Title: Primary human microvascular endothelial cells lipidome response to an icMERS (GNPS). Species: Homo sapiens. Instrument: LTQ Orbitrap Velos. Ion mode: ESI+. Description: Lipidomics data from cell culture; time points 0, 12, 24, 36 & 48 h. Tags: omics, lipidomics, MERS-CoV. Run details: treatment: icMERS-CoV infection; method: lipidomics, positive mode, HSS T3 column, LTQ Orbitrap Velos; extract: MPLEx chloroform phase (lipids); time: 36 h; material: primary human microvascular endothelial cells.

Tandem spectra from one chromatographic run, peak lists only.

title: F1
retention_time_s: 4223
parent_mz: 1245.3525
mass_to_charge: [580.6281,581.8461,636.7124,646.6556,661.7433,664.8640,665.9066,667.1677,679.8438,743.0880,767.0058,1158.4194,1228.0477,1234.0708]
ab: [512,295,156,108,109,1000,728,154,276,137,119,164,167,241]

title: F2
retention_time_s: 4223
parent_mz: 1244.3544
mass_to_charge: [580.7471,609.1035,654.7015,663.9238,664.8320,678.8150,812.6448,845.9304,949.8572,992.2223,993.7274,1160.0029,1226.1202,1227.4324]
ab: [312,71,42,129,1000,116,49,57,63,44,50,43,42,54]

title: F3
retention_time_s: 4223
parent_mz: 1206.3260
mass_to_charge: [281.1309,283.0850,341.0063,342.9782,355.0612,356.0316,357.1786,429.1592,430.0616,431.0841,432.0592,504.1494,505.0974,1189.1527]
ab: [446,249,365,260,497,371,445,542,606,1000,279,354,425,326]

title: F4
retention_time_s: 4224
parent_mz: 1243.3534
mass_to_charge: [580.7734,581.7089,635.4612,663.1938,663.9067,966.2631,1128.8438,1169.5195,1180.4742,1183.3826,1208.0094,1225.2605,1226.0262,1234.1826]
ab: [298,450,470,702,1000,186,233,165,222,303,310,722,328,172]

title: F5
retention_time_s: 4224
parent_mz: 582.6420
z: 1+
mass_to_charge: [268.2992,269.3026,296.3304,297.3337,298.3369,324.3617,325.3648,326.3683,352.3929,353.3963,354.3990,563.6303,564.6344,582.6436]
ab: [156,169,273,348,65,233,364,83,100,200,52,347,186,1000]

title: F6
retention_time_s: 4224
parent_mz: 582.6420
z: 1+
mass_to_charge: [270.0793,296.8019,297.9560,324.8800,325.9813,353.0546,354.0744,563.5332,564.2495]
ab: [22,47,70,50,98,29,54,105,1000]

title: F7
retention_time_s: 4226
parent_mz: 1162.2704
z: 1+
mass_to_charge: [563.6293,580.6368,581.6403,582.6431,583.6459]
ab: [25,387,1000,828,207]

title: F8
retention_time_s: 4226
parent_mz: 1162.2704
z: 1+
mass_to_charge: [581.0562,581.7367,582.4648,583.5184]
ab: [583,1000,522,33]

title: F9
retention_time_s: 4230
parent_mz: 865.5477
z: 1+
mass_to_charge: [340.0028,473.5208,490.3752,491.5445,847.0797,847.9412,848.6207]
ab: [119,641,32,1000,56,79,91]

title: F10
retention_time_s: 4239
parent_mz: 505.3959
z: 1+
mass_to_charge: [137.0730,151.1999,193.2281,253.2316,281.1955,283.1436,364.3672,393.4206,417.3982,435.5157,469.7150,487.5190,488.4558,493.3132]
ab: [104,174,75,68,91,66,54,59,86,112,70,1000,102,49]

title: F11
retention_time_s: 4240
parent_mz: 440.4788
mass_to_charge: [300.3651,314.3780,328.3685,328.9825,338.3866,356.4341,370.4118,384.4222]
ab: [1000,25,731,32,63,570,35,50]

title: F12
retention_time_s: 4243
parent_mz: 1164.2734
mass_to_charge: [580.8103,581.8312,582.7719,583.7048,584.6719]
ab: [170,723,1000,688,169]

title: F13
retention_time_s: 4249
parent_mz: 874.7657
mass_to_charge: [574.5506,575.5596,576.5610,577.5344,578.5104,579.5410,599.6118,600.5759,601.5367,602.5400,603.5462,839.7744,857.0272,857.8007]
ab: [63,150,265,305,24,26,55,207,254,51,62,71,86,1000]

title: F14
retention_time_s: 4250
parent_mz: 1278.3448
mass_to_charge: [281.0305,281.9970,325.0028,341.0382,342.0163,355.0476,356.1247,357.1051,429.0756,430.0449,431.1543,503.0819,504.0991,505.0837]
ab: [480,175,122,358,130,842,305,360,1000,353,396,370,302,247]

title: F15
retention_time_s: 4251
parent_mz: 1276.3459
mass_to_charge: [267.0135,281.0354,299.0595,324.9786,326.9845,340.9999,355.0655,358.9973,369.1781,415.0474,429.1016,503.1292,577.1159,1259.5127]
ab: [70,367,61,148,79,338,1000,52,54,93,967,640,92,46]

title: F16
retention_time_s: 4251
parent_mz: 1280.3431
mass_to_charge: [280.9975,340.9840,343.0416,355.0366,356.0584,357.0267,358.1504,429.0809,430.1500,431.0631,432.0518,503.0298,504.1566,505.1193]
ab: [438,324,345,1000,798,720,311,753,719,901,387,602,496,579]

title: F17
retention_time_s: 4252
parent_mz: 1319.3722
mass_to_charge: [738.8542,739.8906,741.4334,767.3662,858.8477,995.4417,1198.7939,1258.6069,1261.4926,1265.1372,1300.6057,1301.4185,1302.4493,1311.3688]
ab: [275,296,243,272,215,290,256,209,244,211,479,1000,248,242]

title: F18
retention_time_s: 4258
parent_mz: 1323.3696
mass_to_charge: [355.1162,694.6957,698.7659,713.7465,727.8149,741.7856,883.2348,939.6501,1056.1090,1096.3152,1177.6913,1288.2368,1293.1229,1305.4064]
ab: [244,244,237,1000,284,642,227,520,389,396,293,308,415,804]

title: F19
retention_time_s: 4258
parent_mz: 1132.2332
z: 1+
mass_to_charge: [296.3302,297.3337,535.5983,552.6062,553.6094,554.6124,563.6307,580.6369,581.6405,582.6436]
ab: [82,44,22,734,956,269,23,695,1000,310]

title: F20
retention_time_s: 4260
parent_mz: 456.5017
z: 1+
mass_to_charge: [284.3206,300.3247,301.3279,302.3313,339.3792,340.3802]
ab: [26,283,1000,917,21,23]

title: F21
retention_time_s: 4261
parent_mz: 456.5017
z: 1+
mass_to_charge: [300.4395,301.4132,302.3627]
ab: [261,1000,864]

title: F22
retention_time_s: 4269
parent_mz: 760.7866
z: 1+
mass_to_charge: [184.0431,617.8790,704.8667,724.7484,725.8149,741.8106,742.9641,743.8557]
ab: [269,23,70,34,148,20,384,1000]

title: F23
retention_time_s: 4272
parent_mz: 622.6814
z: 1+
mass_to_charge: [267.3198,282.3191,298.2729,300.3088,323.2759,328.2897,338.3853,354.3607,356.3946,357.4185,426.4740,534.5798,604.6717,605.6299]
ab: [67,134,69,624,72,49,209,105,1000,52,84,50,218,301]

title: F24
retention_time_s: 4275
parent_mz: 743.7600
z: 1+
mass_to_charge: [267.1891,309.2889,323.2518,337.3599,351.2873,365.4163,393.3491,407.4149,435.4100,449.5109,519.5854,687.7308,707.7568,725.7554]
ab: [64,68,70,70,66,83,71,79,68,68,62,65,96,1000]

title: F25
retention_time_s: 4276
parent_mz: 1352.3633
mass_to_charge: [281.0049,324.9630,326.9973,341.0612,342.1124,355.0246,356.0271,357.0045,429.0659,430.0317,431.1008,503.0884,504.1368,505.1741]
ab: [237,153,92,399,113,1000,365,259,992,456,369,383,209,205]

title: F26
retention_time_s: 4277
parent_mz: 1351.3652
mass_to_charge: [281.0258,282.0323,324.9987,327.0326,341.0060,341.9918,355.0659,356.1551,415.0803,429.0818,430.0787,503.1329,504.1651,578.1476]
ab: [256,70,183,70,405,97,900,353,79,1000,472,469,226,65]

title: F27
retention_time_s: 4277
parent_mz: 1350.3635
mass_to_charge: [281.0542,299.0123,324.9872,326.9626,341.0403,355.0761,355.7590,359.1057,369.0652,415.0265,429.1022,503.0924,577.1219,1317.2207]
ab: [196,27,140,69,364,868,26,46,49,58,1000,432,71,34]

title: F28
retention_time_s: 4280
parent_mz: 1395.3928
mass_to_charge: [713.7659,765.8442,772.4733,787.6184,791.4266,792.6317,807.8386,1140.1559,1195.2886,1212.2129,1359.4254,1360.6780,1377.5175,1378.4481]
ab: [567,621,628,708,499,616,927,620,949,643,1000,742,698,820]

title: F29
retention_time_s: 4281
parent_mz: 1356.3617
mass_to_charge: [327.0125,341.1660,343.1031,355.0552,356.0939,357.1716,358.0983,359.1339,429.1286,430.1136,431.0691,432.0389,504.1462,505.1412]
ab: [286,285,335,477,419,857,263,240,558,615,1000,414,243,323]

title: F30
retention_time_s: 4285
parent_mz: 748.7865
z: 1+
mass_to_charge: [492.5741,674.8497,695.8289,712.9438,713.8654,730.9147,731.8552]
ab: [21,30,118,39,1000,88,255]

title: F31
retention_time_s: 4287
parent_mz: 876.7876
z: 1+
mass_to_charge: [549.5777,575.6771,576.6490,577.5987,578.5924,579.5897,601.6352,602.6688,603.6547,604.6564,605.6271,841.8939,859.1155,859.8878]
ab: [41,264,853,1000,332,325,90,375,561,368,443,87,74,791]

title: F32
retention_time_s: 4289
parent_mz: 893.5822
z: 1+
mass_to_charge: [339.9698,501.5532,513.4227,518.9160,519.5948,539.4809,580.6802,819.7167,836.9281,837.7813,865.9785,875.0392,875.9668,876.7010]
ab: [134,753,53,100,1000,56,79,49,51,54,54,192,440,90]

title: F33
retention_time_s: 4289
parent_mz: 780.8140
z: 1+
mass_to_charge: [191.1705,392.4113,509.4488,545.7048,673.8154,689.9194,692.9218,715.8955,727.8915,729.9447,731.9782,745.8553,762.7970,763.8812]
ab: [121,147,287,160,255,172,179,376,331,161,174,550,1000,287]

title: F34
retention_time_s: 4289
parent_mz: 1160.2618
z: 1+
mass_to_charge: [296.3301,324.3610,563.6310,580.6368,581.6404,582.6432]
ab: [26,23,29,627,1000,372]

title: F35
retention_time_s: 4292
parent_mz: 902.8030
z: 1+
mass_to_charge: [575.5523,576.5607,577.5991,601.6864,602.6465,603.5968,604.5838,605.5718,629.6158,630.7433,631.6358,867.8754,885.1653,885.9016]
ab: [21,30,27,285,902,1000,393,399,26,32,36,118,180,930]

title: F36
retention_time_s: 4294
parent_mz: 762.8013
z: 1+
mass_to_charge: [184.0506,297.2997,325.2794,339.3384,367.3443,409.4673,451.4455,493.5352,577.6801,709.8401,727.8881,744.3181,745.0917,745.8532]
ab: [96,48,56,49,48,55,61,49,68,49,409,107,375,1000]

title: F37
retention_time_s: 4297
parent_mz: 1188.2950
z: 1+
mass_to_charge: [580.7273,581.6290,582.5908,594.6768,595.6849,608.7645,609.6533,610.6036]
ab: [808,885,127,28,36,849,1000,176]

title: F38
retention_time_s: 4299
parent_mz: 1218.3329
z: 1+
mass_to_charge: [296.3300,297.3335,352.3926,353.3958,591.6611,608.6686,609.6713,610.6744,611.6780]
ab: [31,25,25,28,28,435,1000,705,152]

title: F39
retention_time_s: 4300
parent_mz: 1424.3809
mass_to_charge: [295.0771,324.9779,326.9427,340.9792,355.0149,355.6513,358.9019,369.0549,415.0844,429.0472,503.1120,577.1072,651.0873,1391.0409]
ab: [22,153,63,345,725,30,49,69,62,1000,479,62,23,48]

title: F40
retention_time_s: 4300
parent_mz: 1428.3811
mass_to_charge: [326.9947,340.9902,341.9754,342.9738,355.0506,356.0369,357.0881,429.0847,430.1220,431.0760,431.9683,503.1154,504.0367,505.1740]
ab: [226,342,275,340,1000,639,515,804,767,957,314,457,353,474]

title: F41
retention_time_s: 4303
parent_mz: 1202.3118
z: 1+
mass_to_charge: [282.3154,296.3280,352.3931,590.6608,591.6621,594.6516,595.6548,596.6586,608.6677,609.6707,610.6772]
ab: [21,57,62,30,38,963,911,58,958,1000,72]

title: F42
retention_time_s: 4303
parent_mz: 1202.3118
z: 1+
mass_to_charge: [594.7834,595.6915,608.8019,609.7025]
ab: [975,947,971,1000]

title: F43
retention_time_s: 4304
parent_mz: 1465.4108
mass_to_charge: [511.4360,779.7980,856.7061,857.7688,892.9515,977.9596,1106.5088,1139.2845,1140.0519,1279.4119,1412.2260,1433.1158,1447.4553,1465.4054]
ab: [95,120,144,176,231,92,93,181,242,130,227,211,386,1000]

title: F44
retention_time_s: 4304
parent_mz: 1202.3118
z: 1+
mass_to_charge: [282.3151,296.3293,352.3924,576.6412,590.6653,594.6517,608.6677,700.5474,704.3183,723.2499,818.5500,819.6418,1074.3643,1096.0143]
ab: [76,160,178,81,56,904,1000,26,22,24,20,21,20,26]

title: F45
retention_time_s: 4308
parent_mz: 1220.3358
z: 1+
mass_to_charge: [297.3336,353.3962,592.6660,593.6691,608.6689,609.6714,610.6745,611.6777,612.6815,613.6857]
ab: [27,30,29,21,151,642,1000,725,235,21]

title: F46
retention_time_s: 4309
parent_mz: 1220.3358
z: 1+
mass_to_charge: [608.9263,609.9511,610.8378,611.7120,612.6639]
ab: [171,752,1000,611,171]

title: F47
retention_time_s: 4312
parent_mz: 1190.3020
mass_to_charge: [580.8033,581.7364,582.6823,608.8469,609.7731,610.6978]
ab: [478,921,437,479,1000,537]

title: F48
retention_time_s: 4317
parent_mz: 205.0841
mass_to_charge: [120.0570,167.1825,196.0123,205.0874]
ab: [827,750,726,1000]

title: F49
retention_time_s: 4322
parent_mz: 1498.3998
mass_to_charge: [325.1329,327.0069,340.9902,355.2457,369.1837,371.1580,429.0591,503.2128,577.2341,651.3634,873.3273,1242.4836,1259.7588,1465.3275]
ab: [136,120,300,613,51,76,1000,556,138,41,38,91,57,228]

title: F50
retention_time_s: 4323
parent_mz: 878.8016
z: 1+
mass_to_charge: [550.5590,551.5668,576.6857,577.7895,578.6970,579.5717,603.6441,604.6225,605.5911,606.6122,607.6129,633.6360,861.1003,861.9061]
ab: [35,30,25,377,1000,975,87,342,420,44,50,27,39,276]

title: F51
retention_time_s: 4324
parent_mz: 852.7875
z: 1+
mass_to_charge: [524.6080,525.5517,550.6078,551.5768,552.5764,553.5344,577.6595,578.5926,579.5285,580.5485,581.5838,606.6118,607.5985,835.7982]
ab: [37,26,88,248,610,610,218,843,1000,40,41,72,101,178]

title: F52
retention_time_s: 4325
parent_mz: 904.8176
mass_to_charge: [576.6199,577.6506,578.7144,579.6478,603.7289,604.6875,605.6026,606.3922,631.6687,632.7113,633.7005,887.1187,887.9653]
ab: [26,36,20,21,291,1000,977,28,30,36,38,50,310]

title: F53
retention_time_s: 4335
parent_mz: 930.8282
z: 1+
mass_to_charge: [601.6731,602.6752,603.6435,604.6379,605.6290,629.7193,630.7053,631.6763,632.6669,633.6641,657.6964,895.9611,912.9983,913.9754]
ab: [55,158,231,326,298,225,673,733,135,130,54,131,180,1000]

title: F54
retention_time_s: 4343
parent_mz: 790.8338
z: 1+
mass_to_charge: [605.6508,716.9146,737.9144,755.8987,773.0248,773.9395]
ab: [58,24,116,1000,63,240]

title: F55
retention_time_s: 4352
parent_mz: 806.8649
mass_to_charge: [535.5454,608.8575,730.8820,731.8414,743.8583,753.8924,771.8921,788.1037,789.0536,789.9315]
ab: [30,42,29,73,20,235,775,34,250,1000]

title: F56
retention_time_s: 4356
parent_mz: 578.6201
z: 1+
mass_to_charge: [562.7564]
ab: [1000]

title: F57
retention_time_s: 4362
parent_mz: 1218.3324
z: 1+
mass_to_charge: [296.3302,297.3336,352.3928,353.3960,591.6614,608.6685,609.6711,610.6743,611.6778]
ab: [28,22,26,25,25,476,1000,608,74]

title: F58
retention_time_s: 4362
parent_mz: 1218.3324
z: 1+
mass_to_charge: [609.0253,609.8555,610.6853]
ab: [624,1000,380]

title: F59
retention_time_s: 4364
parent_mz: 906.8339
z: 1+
mass_to_charge: [577.6239,578.6147,579.5873,603.6412,604.6849,605.7020,606.6729,607.6008,631.6452,632.6575,633.6460,661.7025,888.9037,889.9136]
ab: [129,357,324,124,417,699,995,1000,48,199,246,43,54,384]

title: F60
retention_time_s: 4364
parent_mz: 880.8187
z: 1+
mass_to_charge: [551.5724,552.5583,553.5571,577.6566,578.6378,579.5935,580.5659,581.5295,605.6534,606.6327,607.5837,635.6614,863.0880,863.8705]
ab: [58,142,114,232,770,1000,741,783,165,616,766,33,37,210]

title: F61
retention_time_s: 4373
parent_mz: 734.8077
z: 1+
mass_to_charge: [184.1368,197.1840,370.4560,536.7005,715.8398,716.9755,717.8282]
ab: [22,21,80,53,23,221,1000]

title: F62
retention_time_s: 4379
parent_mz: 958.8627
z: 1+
mass_to_charge: [605.5898,606.5817,607.5517,630.5991,631.5881,656.6268,657.6457,658.6152,659.6051,684.6235,685.6212,923.8576,940.8688,941.8767]
ab: [98,214,141,115,116,189,230,240,238,83,95,166,264,1000]

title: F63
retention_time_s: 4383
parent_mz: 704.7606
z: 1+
mass_to_charge: [184.1476,340.3768,368.4074,550.7505,634.8459,644.9706,646.7137,662.8630,668.8764,669.8842,670.7303,676.8871,686.8174,687.8369]
ab: [69,474,27,38,57,47,37,71,77,120,61,27,743,1000]

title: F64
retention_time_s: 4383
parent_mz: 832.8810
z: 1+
mass_to_charge: [124.9993,184.0726,267.2670,548.5742,758.8459,814.8746]
ab: [36,1000,38,33,26,21]

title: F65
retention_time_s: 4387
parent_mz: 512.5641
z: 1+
mass_to_charge: [339.3800,340.3841,356.3871,357.3904,358.3935]
ab: [64,50,169,884,1000]

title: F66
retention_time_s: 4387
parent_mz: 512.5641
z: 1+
mass_to_charge: [114.0940,141.0023,329.6703,342.3917,359.6704,361.4321,367.4348,368.3478,382.2586,409.4387,428.9964,456.7472,494.3897,495.5622]
ab: [238,242,309,229,957,221,261,428,323,251,293,611,784,1000]

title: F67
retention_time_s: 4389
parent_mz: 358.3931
mass_to_charge: [339.3800,340.3835,358.3932]
ab: [281,91,1000]

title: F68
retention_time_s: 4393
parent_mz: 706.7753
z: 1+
mass_to_charge: [184.0433,323.3727,338.3901,340.4001,356.4172,426.5110,468.5186,552.5941,646.8776,650.7833,660.7882,671.7800,688.7463,689.7577]
ab: [44,50,156,53,636,217,43,90,42,29,105,41,521,1000]

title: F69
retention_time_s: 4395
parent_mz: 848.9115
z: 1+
mass_to_charge: [521.5638,549.5060,551.6080,575.5729,577.5543,603.5134,773.3051,774.0465,793.7830,795.8881,813.3199,813.9561,830.8976,831.8983]
ab: [40,290,56,179,246,81,76,28,25,219,51,562,384,1000]

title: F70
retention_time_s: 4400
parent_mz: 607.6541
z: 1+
mass_to_charge: [590.7140]
ab: [1000]

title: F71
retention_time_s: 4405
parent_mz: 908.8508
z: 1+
mass_to_charge: [552.6215,578.6950,579.6534,580.6365,581.6419,605.7119,606.7385,607.6969,608.6772,609.6400,633.7345,634.7231,635.7081,892.0001]
ab: [45,93,172,195,175,246,876,1000,278,296,54,201,284,122]

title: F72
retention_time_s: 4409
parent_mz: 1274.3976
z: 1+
mass_to_charge: [324.3614,325.3645,352.3926,353.3959,619.6923,636.6994,637.7021,638.7052,639.7097]
ab: [28,21,25,22,30,464,1000,616,70]

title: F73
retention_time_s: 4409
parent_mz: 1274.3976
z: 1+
mass_to_charge: [637.1245,637.8884,638.6744]
ab: [794,1000,430]

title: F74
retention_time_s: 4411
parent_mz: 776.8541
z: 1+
mass_to_charge: [155.1633,169.1831,183.1652,300.3576,370.3912,758.1177,759.1896,759.9374]
ab: [22,23,27,20,51,61,269,1000]

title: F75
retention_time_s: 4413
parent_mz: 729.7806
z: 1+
mass_to_charge: [95.0848,97.1005,109.1006,111.1162,113.0952,123.1163,125.1319,137.1318,141.1268,151.1474,155.1422,165.1631,183.1742,729.7881]
ab: [140,154,246,102,44,317,62,155,82,115,37,115,36,1000]

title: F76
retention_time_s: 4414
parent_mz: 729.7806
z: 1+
mass_to_charge: [309.3541,407.4689,421.4830,463.5449,477.6797,519.7365,561.7333,603.7868,617.7415,631.7678,645.8407,659.7847,673.8264,711.8879]
ab: [76,76,96,89,99,94,82,92,78,91,107,94,90,1000]

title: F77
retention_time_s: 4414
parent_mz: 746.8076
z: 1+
mass_to_charge: [184.1670,284.2759,312.2977,326.3359,340.4194,368.4362,605.6433,710.9407,711.8615,716.8991,728.8121,729.8439]
ab: [80,63,20,32,123,23,120,71,169,23,613,1000]

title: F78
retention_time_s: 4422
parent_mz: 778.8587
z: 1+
mass_to_charge: [371.4534,372.4178,743.6731,760.1017,761.0872,761.9295]
ab: [40,50,43,71,232,1000]

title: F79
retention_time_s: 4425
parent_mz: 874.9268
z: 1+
mass_to_charge: [575.5612,577.5995,601.5148,800.9773,821.9789,839.9495,856.9413,857.9389]
ab: [51,31,33,35,121,1000,137,273]

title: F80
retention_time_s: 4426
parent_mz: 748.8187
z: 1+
mass_to_charge: [184.0392,300.3376,328.3910,338.4042,340.4139,356.4053,426.4993,688.8299,692.7241,702.9086,713.6504,714.7594,730.8680,731.8182]
ab: [48,202,53,66,44,218,288,64,26,41,62,26,509,1000]

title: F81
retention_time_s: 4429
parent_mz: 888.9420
mass_to_charge: [269.2368,283.3181,325.2957,353.3356,367.2099,381.4295,423.4557,437.3889,604.6906,835.9666,852.9767,853.9221,870.9864,871.9117]
ab: [37,48,46,42,41,39,47,41,77,73,66,489,574,1000]

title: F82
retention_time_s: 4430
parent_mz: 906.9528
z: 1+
mass_to_charge: [577.6177,578.7568,579.5918,604.8074,605.6288,606.6265,607.6191,633.6719,635.7023,842.0107,854.0089,871.9781,889.0026,889.9354]
ab: [69,39,178,42,1000,119,451,223,54,79,53,76,215,143]

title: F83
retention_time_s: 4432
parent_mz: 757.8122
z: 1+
mass_to_charge: [505.6917,519.5591,547.6318,561.6302,575.6913,589.6763,603.6935,617.7523,631.7726,645.7854,659.7980,673.8212,687.9167,739.8858]
ab: [96,113,108,100,89,113,124,121,131,88,94,99,102,1000]

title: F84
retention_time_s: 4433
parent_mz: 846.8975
mass_to_charge: [547.6443,575.6310,734.0309,793.9939,811.9688,829.0028,829.9762]
ab: [33,31,20,33,82,111,1000]

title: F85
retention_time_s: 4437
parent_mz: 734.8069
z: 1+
mass_to_charge: [97.1010,111.1165,184.0726,300.3259,310.3470,338.3777,354.3719,356.3871,464.4658,562.5935,592.6321,594.6471,688.7644,734.8082]
ab: [26,30,1000,31,26,62,123,351,49,30,27,34,25,376]

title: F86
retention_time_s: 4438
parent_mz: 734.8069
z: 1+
mass_to_charge: [184.0737,356.3831,496.5198,580.6806,610.7340,688.8799,716.8122,717.8299]
ab: [89,171,25,84,28,37,142,1000]

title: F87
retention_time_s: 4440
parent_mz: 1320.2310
mass_to_charge: [942.1615,964.0109,998.0048,1178.4678,1205.1346,1208.2721,1246.4989,1262.1191,1273.9003,1284.4148,1286.3829,1302.4657,1303.8538,1310.1215]
ab: [107,91,98,172,96,129,114,227,145,282,162,1000,98,117]

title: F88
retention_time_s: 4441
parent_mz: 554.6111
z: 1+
mass_to_charge: [282.3163,283.3172,284.3212,296.3303,297.3333,298.3363,339.3791,356.3875,357.3906,358.3935,522.5838,535.5980,536.6013,554.6127]
ab: [28,61,35,116,173,50,31,129,480,431,19,76,39,1000]

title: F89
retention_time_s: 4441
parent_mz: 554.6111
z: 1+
mass_to_charge: [358.4144,359.0770]
ab: [1000,32]

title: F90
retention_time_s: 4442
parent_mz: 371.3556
mass_to_charge: [135.1258,136.1558,161.1576,162.1601,204.1949,216.1904,234.2377,244.2369,245.2069,258.2294,259.2390,260.2687,288.2846,289.2818]
ab: [534,501,508,669,629,521,623,1000,838,601,789,506,536,850]

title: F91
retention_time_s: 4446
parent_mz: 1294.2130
mass_to_charge: [863.3444,1039.8948,1040.9507,1041.8414,1042.9012,1063.8082,1082.9899,1096.1417,1120.4678,1193.1565,1234.3440,1236.2186,1258.5220,1276.3301]
ab: [104,143,165,478,254,98,106,93,94,99,219,115,199,1000]
